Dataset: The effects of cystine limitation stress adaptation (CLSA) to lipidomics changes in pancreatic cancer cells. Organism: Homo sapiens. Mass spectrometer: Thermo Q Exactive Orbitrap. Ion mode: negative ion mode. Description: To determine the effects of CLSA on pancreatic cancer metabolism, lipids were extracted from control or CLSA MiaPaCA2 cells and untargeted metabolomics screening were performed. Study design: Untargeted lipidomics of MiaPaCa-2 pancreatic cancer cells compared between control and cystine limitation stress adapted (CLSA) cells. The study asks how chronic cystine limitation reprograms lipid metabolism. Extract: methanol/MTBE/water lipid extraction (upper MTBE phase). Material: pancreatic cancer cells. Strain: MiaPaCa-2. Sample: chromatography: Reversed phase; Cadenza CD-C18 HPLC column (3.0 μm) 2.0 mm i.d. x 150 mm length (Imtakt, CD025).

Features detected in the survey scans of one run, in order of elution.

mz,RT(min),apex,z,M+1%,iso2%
437.2037,24.00,1.1e5,-,-,-
375.1304,24.00,8.7e4,-,-,-
463.1829,24.00,8.6e4,-,-,-
1018.7466,24.05,4.6e5,1,59,-
269.1031,24.05,1.2e5,-,-,-
704.6242,24.11,4.9e5,1,46,-
705.5814,24.11,2.6e5,-,-,-
948.7145,24.11,1.9e5,-,-,-
627.5635,24.11,1.6e5,-,-,-
213.0161,24.11,8.1e4,-,-,-
187.1348,24.11,7.4e4,-,-,-
159.0308,24.11,6.7e4,-,-,-
257.1762,24.11,6.6e4,-,-,-
168.9903,24.11,6.5e4,-,-,-
415.0218,24.11,6.3e4,-,-,-
920.6408,24.16,1.3e5,-,-,-
339.0090,24.16,7.7e4,-,-,-
812.5841,24.16,7.2e4,-,-,-
191.0145,24.16,6.5e4,-,-,-
417.0178,24.16,6.0e4,-,-,-
850.6397,24.21,3.0e5,1,46,-
241.0109,24.21,2.3e5,-,-,-
874.6607,24.21,1.2e5,1,78,-
285.2074,24.21,6.5e4,-,-,-
551.0328,24.21,6.2e4,-,-,-
594.9638,24.21,4.8e4,3,165,-
158.9764,24.27,4.6e5,-,-,-
231.0879,24.27,4.6e5,-,-,-
845.6546,24.27,4.2e5,-,-,-
818.6333,24.27,3.6e5,1,44,-
894.3759,24.27,3.0e5,1,60,-
927.6847,24.27,3.0e5,-,-,-
684.6195,24.27,2.7e5,-,-,-
746.5729,24.27,2.5e5,-,-,-
243.0877,24.27,2.0e5,-,-,-
176.9989,24.27,2.0e5,-,-,-
203.0933,24.27,1.7e5,-,-,-
387.0268,24.27,1.3e5,-,-,-
189.0413,24.27,1.3e5,-,-,-
233.1036,24.27,1.1e5,-,-,-
150.0028,24.27,1.1e5,-,-,-
204.9738,24.27,1.1e5,-,-,-
144.9245,24.27,1.1e5,-,-,-
481.2301,24.27,1.0e5,-,-,-
423.0081,24.27,9.5e4,-,-,-
391.0018,24.27,9.4e4,-,-,-
174.0498,24.27,8.5e4,-,-,-
271.1554,24.27,8.5e4,-,-,-
301.0933,24.27,8.4e4,-,-,-
365.0249,24.27,8.0e4,-,-,-
141.0568,24.27,7.4e4,-,-,-
190.9293,24.32,4.0e5,-,-,-
658.5295,24.32,3.1e5,-,-,-
710.6344,24.32,2.7e5,-,-,-
667.5546,24.32,2.4e5,-,-,-
175.0620,24.32,1.7e5,-,-,-
255.0878,24.32,1.4e5,-,-,-
217.1087,24.32,1.2e5,-,-,-
242.9438,24.32,9.5e4,-,-,-
319.0393,24.32,8.8e4,-,-,-
231.1242,24.32,8.4e4,-,-,-
271.0825,24.32,8.3e4,-,-,-
611.2951,24.32,7.7e4,-,-,-
503.2138,24.32,7.7e4,-,-,-
211.1347,24.32,7.5e4,-,-,-
744.5612,24.32,5.9e4,-,-,-
844.6512,24.38,3.7e5,-,-,-
257.9394,24.38,3.5e5,-,-,-
213.0387,24.38,1.3e5,-,-,-
259.9362,24.38,1.3e5,-,-,-
912.5995,24.38,1.2e5,-,-,-
226.9667,24.38,1.0e5,-,-,-
487.0205,24.38,9.0e4,-,-,-
190.0155,24.38,8.3e4,-,-,-
335.0142,24.38,7.6e4,-,-,-
934.5820,24.38,7.1e4,-,-,-
319.0028,24.38,6.6e4,-,-,-
271.0012,24.38,6.2e4,-,-,-
162.0207,24.38,5.7e4,-,-,-
449.2401,24.38,5.7e4,-,-,-
353.0247,24.38,5.0e4,-,-,-
848.6729,24.43,1.8e5,-,-,-
684.5455,24.43,1.3e5,-,-,-
345.1196,24.43,9.1e4,-,-,-
435.2243,24.43,8.1e4,-,-,-
473.2830,24.43,6.4e4,-,-,-
301.0120,24.43,6.1e4,-,-,-
321.0181,24.43,5.2e4,-,-,-
939.6842,24.49,2.8e5,-,-,-
818.5972,24.49,1.9e5,-,-,-
452.9233,24.49,1.1e5,-,-,-
533.2604,24.49,1.1e5,-,-,-
437.0235,24.49,1.1e5,-,-,-
535.2400,24.49,9.4e4,-,-,-
159.9802,24.49,7.0e4,-,-,-
459.1876,24.49,6.3e4,-,-,-
197.9640,24.49,5.9e4,-,-,-
367.0207,24.49,5.8e4,-,-,-
153.0567,24.49,5.5e4,-,-,-
186.1144,24.49,5.3e4,-,-,-
274.9964,24.49,5.2e4,-,-,-
1036.7577,24.54,3.5e5,1,75,-
347.1354,24.54,1.9e5,-,-,-
901.6599,24.54,1.3e5,-,-,-
914.6520,24.54,1.2e5,-,-,-
146.9670,24.54,1.0e5,-,-,-
860.6601,24.54,8.3e4,-,-,-
431.1561,24.54,6.9e4,-,-,-
465.0187,24.54,6.9e4,-,-,-
163.0411,24.54,6.5e4,-,-,-
561.2570,24.54,6.0e4,-,-,-
216.0964,24.54,5.8e4,-,-,-
277.0932,24.54,5.5e4,-,-,-
162.9997,24.54,5.3e4,-,-,-
429.1391,24.54,5.1e4,-,-,-
316.9484,24.59,3.6e5,-,-,-
377.1826,24.59,1.0e5,-,-,-
303.0079,24.59,7.9e4,-,-,-
291.1089,24.59,7.4e4,-,-,-
489.2347,24.59,7.3e4,-,-,-
533.0423,24.59,6.8e4,-,-,-
577.2881,24.59,6.6e4,-,-,-
503.1756,24.59,6.6e4,-,-,-
521.2243,24.59,6.5e4,-,-,-
245.1398,24.59,6.2e4,-,-,-
531.2449,24.59,6.2e4,-,-,-
346.1595,24.59,6.0e4,-,-,-
433.0124,24.59,5.1e4,-,-,-
650.6123,24.65,5.7e5,1,53,-
866.6717,24.65,3.6e5,1,62,-
624.5971,24.65,2.2e5,-,-,-
332.9224,24.65,7.9e4,-,-,-
264.9346,24.65,7.9e4,-,-,-
165.0202,24.65,6.1e4,-,-,-
327.1454,24.65,6.0e4,-,-,-
152.0363,24.65,5.7e4,-,-,-
214.0033,24.65,5.4e4,-,-,-
429.1775,24.65,5.4e4,-,-,-
495.2454,24.65,5.3e4,-,-,-
333.9387,24.65,5.3e4,-,-,-
260.1223,24.65,5.1e4,-,-,-
341.1612,24.65,4.9e4,-,-,-
728.6454,24.70,5.7e5,1,46,-
964.7095,24.70,4.1e5,1,62,-
1072.7206,24.70,2.9e5,1,73,-
936.6814,24.70,2.9e5,-,-,-
743.6081,24.70,1.9e5,-,-,-
535.5464,24.70,9.2e4,-,-,-
151.0410,24.70,8.8e4,-,-,-
465.2351,24.70,8.5e4,-,-,-
255.1970,24.70,8.1e4,-,-,-
838.6400,24.70,8.0e4,-,-,-
451.1828,24.70,8.0e4,-,-,-
358.9954,24.70,7.8e4,-,-,-
144.0676,24.70,7.8e4,-,-,-
383.0152,24.70,7.4e4,-,-,-
227.0545,24.70,7.4e4,-,-,-
915.6556,24.70,7.2e4,-,-,-
289.1660,24.70,6.8e4,-,-,-
274.1016,24.70,6.7e4,-,-,-
231.0515,24.70,6.6e4,-,-,-
376.1702,24.70,6.0e4,-,-,-
449.0242,24.70,5.9e4,-,-,-
371.1717,24.70,5.8e4,-,-,-
216.0137,24.70,5.7e4,-,-,-
326.9894,24.70,5.7e4,-,-,-
436.1916,24.70,5.7e4,-,-,-
517.2298,24.70,5.3e4,-,-,-
247.0012,24.70,5.0e4,-,-,-
239.0154,24.70,4.7e4,-,-,-
830.5975,24.70,4.7e4,-,-,-
833.6804,24.74,5.6e5,1,52,-
271.1189,24.74,2.0e5,-,-,-
884.6447,24.74,1.4e5,-,-,-
241.1450,24.74,1.3e5,-,-,-
349.1873,24.74,8.8e4,-,-,-
431.2294,24.74,7.4e4,-,-,-
407.1566,24.74,6.9e4,-,-,-
353.0049,24.74,6.9e4,-,-,-
203.0345,24.74,6.7e4,-,-,-
155.0360,24.74,6.5e4,-,-,-
563.2727,24.74,5.6e4,-,-,-
551.2709,24.74,5.6e4,-,-,-
257.0057,24.74,5.2e4,-,-,-
397.0312,24.74,4.9e4,-,-,-
399.1666,24.74,4.9e4,-,-,-
415.1615,24.74,4.7e4,-,-,-
680.6246,24.80,4.7e5,1,44,-
786.6061,24.80,4.3e5,1,57,-
290.1330,24.80,7.7e4,-,-,-
172.0706,24.80,5.4e4,-,-,-
913.6691,24.85,3.7e5,-,-,-
162.9834,24.85,2.0e5,-,-,-
810.6423,24.85,1.4e5,-,-,-
285.1346,24.85,1.2e5,-,-,-
888.6370,24.85,1.2e5,-,-,-
501.0364,24.85,8.2e4,-,-,-
153.1044,24.85,6.0e4,-,-,-
808.6280,24.91,4.9e5,-,-,-
872.6815,24.91,3.2e5,-,-,-
319.1403,24.91,2.8e5,-,-,-
287.1139,24.91,2.6e5,-,-,-
273.0169,24.91,2.1e5,-,-,-
402.0072,24.91,1.8e5,-,-,-
276.9919,24.91,1.7e5,-,-,-
257.1398,24.91,1.7e5,-,-,-
297.1347,24.91,7.7e4,-,-,-
806.6020,24.94,3.9e5,1,49,-
830.6790,24.94,3.2e5,-,-,-
684.5936,24.94,3.0e5,-,-,-
331.1404,24.94,3.0e5,-,-,-
303.1089,24.94,2.9e5,-,-,-
806.6929,24.94,2.8e5,1,61,-
792.6186,24.94,2.5e5,-,-,-
692.0325,24.94,2.4e5,-,-,-
685.5964,24.94,2.3e5,-,-,-
734.6340,24.94,2.2e5,-,-,-
163.0522,24.94,1.7e5,-,-,-
149.0253,24.94,1.1e5,-,-,-
691.6225,24.94,9.5e4,-,-,-
503.2502,24.94,9.5e4,-,-,-
429.2137,24.94,5.3e4,-,-,-
317.0237,24.94,5.1e4,-,-,-
345.1561,24.99,3.6e5,-,-,-
384.9360,24.99,1.9e5,-,-,-
173.1191,24.99,1.6e5,-,-,-
956.6641,24.99,1.1e5,-,-,-
174.0860,24.99,7.4e4,-,-,-
433.0489,24.99,6.1e4,-,-,-
940.7092,25.03,3.9e5,1,53,-
826.5996,25.03,2.8e5,1,59,86
735.6307,25.03,2.5e5,-,-,-
786.6338,25.03,1.8e5,-,-,-
303.1453,25.03,1.7e5,-,-,-
938.6908,25.03,1.7e5,-,-,-
185.1191,25.03,9.6e4,-,-,-
287.0327,25.03,6.2e4,-,-,-
141.0567,25.03,5.4e4,-,-,-
730.5798,25.07,4.6e5,-,-,-
654.6070,25.07,2.2e5,-,-,-
878.6621,25.07,1.0e5,-,-,-
242.1766,25.07,9.1e4,-,-,-
1112.7507,25.12,3.9e5,1,57,-
690.6452,25.12,2.8e5,-,-,-
911.6688,25.12,2.5e5,-,-,-
860.6751,25.12,2.2e5,-,-,-
329.1611,25.12,1.5e5,-,-,-
357.1563,25.12,9.9e4,-,-,-
287.1502,25.12,9.2e4,-,-,-
219.0880,25.12,7.8e4,-,-,-
362.1544,25.12,7.3e4,-,-,-
219.1032,25.12,7.1e4,-,-,-
191.0146,25.12,6.4e4,-,-,-
464.2227,25.12,6.0e4,-,-,-
507.2454,25.12,5.9e4,-,-,-
451.2192,25.12,5.2e4,-,-,-
698.6346,25.18,2.2e5,1,51,-
858.6297,25.18,2.1e5,-,-,-
321.1196,25.18,1.2e5,-,-,-
431.2295,25.18,1.2e5,-,-,-
473.2833,25.18,1.1e5,-,-,-
487.0206,25.18,9.5e4,-,-,-
345.1199,25.18,9.5e4,-,-,-
472.8828,25.18,9.4e4,-,-,-
489.2346,25.18,8.4e4,-,-,-
451.1831,25.18,8.2e4,-,-,-
321.1561,25.18,7.4e4,-,-,-
894.6269,25.23,5.7e5,1,57,-
1165.7713,25.23,1.8e5,-,-,-
203.0569,25.23,1.3e5,-,-,-
553.2500,25.23,1.1e5,-,-,-
367.2648,25.23,1.1e5,-,-,-
519.0266,25.23,1.0e5,-,-,-
898.6964,25.23,9.6e4,-,-,-
241.0722,25.23,9.3e4,-,-,-
766.6619,25.29,4.8e5,1,34,-
732.5950,25.29,3.9e5,1,48,-
174.9569,25.29,3.7e5,-,-,-
953.7020,25.29,3.2e5,-,-,-
621.6024,25.29,1.9e5,-,-,-
183.0670,25.29,1.6e5,-,-,-
804.5810,25.29,1.6e5,-,-,-
708.6182,25.29,1.5e5,-,-,-
157.0879,25.29,1.5e5,-,-,-
794.6563,25.29,1.3e5,-,-,-
205.0724,25.29,1.2e5,-,-,-
365.1824,25.29,1.0e5,-,-,-
203.0344,25.29,5.9e4,-,-,-
212.9799,25.29,5.8e4,-,-,-
376.1702,25.29,5.4e4,-,-,-
656.5780,25.34,5.0e5,-,-,-
1139.7577,25.34,2.5e5,-,-,-
491.2140,25.34,1.8e5,-,-,-
433.2088,25.34,1.6e5,-,-,-
283.1190,25.34,1.4e5,-,-,-
377.1823,25.34,1.3e5,-,-,-
359.1353,25.34,1.2e5,-,-,-
420.1968,25.34,9.5e4,-,-,-
255.1968,25.34,8.2e4,-,-,-
261.1344,25.34,7.7e4,-,-,-
172.0706,25.34,4.9e4,-,-,-
862.6611,25.38,1.7e5,-,-,-
144.9244,25.38,1.5e5,-,-,-
223.0206,25.38,1.2e5,-,-,-
307.1401,25.38,1.1e5,-,-,-
311.9750,25.38,1.0e5,-,-,-
301.1660,25.38,8.5e4,-,-,-
449.2398,25.38,8.4e4,-,-,-
465.1982,25.38,8.0e4,-,-,-
225.1138,25.38,7.9e4,-,-,-
353.0048,25.38,7.0e4,-,-,-
158.9763,25.44,4.6e5,-,-,-
899.7005,25.44,3.6e5,-,-,-
363.1668,25.44,2.3e5,-,-,-
359.1715,25.44,2.2e5,-,-,-
335.1352,25.44,1.5e5,-,-,-
373.0111,25.44,1.5e5,-,-,-
519.2454,25.44,1.4e5,-,-,-
343.1404,25.44,1.3e5,-,-,-
373.1871,25.44,1.3e5,-,-,-
404.2012,25.44,1.1e5,-,-,-
167.0723,25.44,1.0e5,-,-,-
351.0090,25.44,1.0e5,-,-,-
293.1761,25.44,1.0e5,-,-,-
415.1981,25.44,1.0e5,-,-,-
535.2400,25.44,9.9e4,-,-,-
215.1657,25.44,7.4e4,-,-,-
260.1223,25.44,5.7e4,-,-,-
898.6601,25.49,5.1e5,-,-,-
435.1880,25.49,4.2e5,-,-,-
872.6867,25.49,2.2e5,-,-,-
377.1459,25.49,2.1e5,-,-,-
696.6165,25.49,1.8e5,-,-,-
405.1772,25.49,1.8e5,-,-,-
305.1610,25.49,1.3e5,-,-,-
299.1504,25.49,1.1e5,-,-,-
154.9752,25.49,1.1e5,-,-,-
283.1553,25.49,5.5e4,-,-,-
593.2827,25.49,5.4e4,-,-,-
483.0458,25.49,5.2e4,-,-,-
201.0776,25.55,5.0e5,-,-,-
159.1036,25.55,1.6e5,-,-,-
313.1296,25.55,1.3e5,-,-,-
369.0362,25.55,1.3e5,-,-,-
211.1347,25.55,7.2e4,-,-,-
319.1039,25.55,6.8e4,-,-,-
275.1505,25.55,6.7e4,-,-,-
375.2027,25.55,5.9e4,-,-,-
264.9917,25.55,5.3e4,-,-,-
253.0107,25.55,4.7e4,-,-,-
995.6730,25.60,2.9e5,-,-,-
876.6868,25.60,2.6e5,-,-,-
161.0465,25.60,1.7e5,-,-,-
263.1137,25.60,1.7e5,-,-,-
141.0567,25.60,7.2e4,-,-,-
417.2138,25.60,5.9e4,-,-,-
863.6627,25.64,4.8e5,-,-,-
247.0826,25.64,3.1e5,-,-,-
259.0011,25.64,3.0e5,-,-,-
849.6693,25.64,2.1e5,-,-,-
229.0721,25.64,1.7e5,-,-,-
255.0266,25.64,1.5e5,-,-,-
243.1605,25.64,1.5e5,-,-,-
451.0392,25.64,1.3e5,-,-,-
283.1918,25.64,1.3e5,-,-,-
243.1968,25.64,7.9e4,-,-,-
489.2345,25.64,6.4e4,-,-,-
501.0363,25.64,6.3e4,-,-,-
465.0551,25.64,5.0e4,-,-,-
289.1658,25.64,4.7e4,-,-,-
902.6906,25.68,2.6e5,-,-,-
723.6297,25.68,2.5e5,-,-,-
772.6283,25.68,2.5e5,-,-,-
209.0049,25.68,1.9e5,-,-,-
357.1559,25.68,1.2e5,-,-,-
307.0026,25.68,1.1e5,-,-,-
174.0862,25.68,6.4e4,-,-,-
353.0243,25.68,5.7e4,-,-,-
274.1381,25.68,5.4e4,-,-,-
543.0460,25.68,5.0e4,-,-,-
704.6597,25.79,4.1e5,-,-,-
922.4059,25.79,3.3e5,-,-,-
226.9954,25.79,2.6e5,-,-,-
243.1241,25.79,2.3e5,-,-,-
231.0516,25.79,9.1e4,-,-,-
401.0058,25.79,8.3e4,-,-,-
383.0156,25.79,7.7e4,-,-,-
335.0140,25.79,6.3e4,-,-,-
186.0861,25.79,6.1e4,-,-,-
321.0183,25.79,5.4e4,-,-,-
1194.8125,25.84,4.2e5,-,-,-
810.6429,25.84,1.8e5,-,-,-
144.9246,25.84,1.3e5,-,-,-
271.1917,25.84,1.3e5,-,-,-
535.2399,25.84,6.3e4,-,-,-
567.2673,25.84,5.0e4,-,-,-
158.9795,25.90,4.3e5,-,-,-
659.5416,25.90,3.5e5,-,-,-
199.1348,25.90,6.7e4,-,-,-
247.0010,25.90,6.6e4,-,-,-
